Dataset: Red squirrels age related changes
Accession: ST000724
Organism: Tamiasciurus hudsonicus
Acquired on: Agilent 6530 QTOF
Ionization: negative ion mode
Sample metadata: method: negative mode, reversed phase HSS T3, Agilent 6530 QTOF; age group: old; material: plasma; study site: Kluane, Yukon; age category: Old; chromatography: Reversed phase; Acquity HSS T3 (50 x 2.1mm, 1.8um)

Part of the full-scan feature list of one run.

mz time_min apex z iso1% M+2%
433.296 22.39 1.4e3 - - -
550.351 22.40 7.4e3 - - -
239.201 22.40 6.3e3 1 21 -
726.418 22.40 4.8e3 1 42 -
690.394 22.40 2.1e3 1 42 -
650.363 22.40 2.0e3 - - -
573.294 22.40 1.6e3 - - -
707.399 22.40 1.5e3 1 67 -
632.350 22.40 1.4e3 - - -
341.269 22.40 1.4e3 - - -
979.721 22.41 6.0e3 1 60 22
505.354 22.41 4.4e3 - - -
544.324 22.41 3.4e3 - - -
635.342 22.41 7.6e3 - - -
994.710 22.41 7.4e3 1 70 -
638.279 22.41 4.6e3 - - -
842.513 22.41 2.5e3 1 49 -
528.311 22.43 2.8e3 1 34 -
465.311 22.43 2.0e3 - - -
652.295 22.44 7.1e3 1 46 -
984.654 22.44 2.4e3 1 71 -
281.248 22.44 1.6e3 - - -
714.503 22.44 1.6e3 - - -
421.205 22.44 1.3e3 - - -
399.275 22.45 7.5e3 - - -
385.240 22.45 3.4e3 - - -
957.596 22.45 2.7e3 1 68 -
636.351 22.45 2.1e3 - - -
578.219 22.45 1.9e3 - - -
560.323 22.45 1.7e3 - - -
491.360 22.45 1.5e3 - - -
702.331 22.46 4.8e3 - - -
594.347 22.46 2.9e3 - - -
389.253 22.46 2.6e3 1 35 -
425.328 22.46 2.2e3 1 32 -
639.287 22.46 1.9e3 - - -
987.642 22.46 1.6e3 1 45 -
714.279 22.46 1.5e3 1 40 -
301.217 22.46 7.8e3 1 22 -
624.313 22.46 4.7e3 - - -
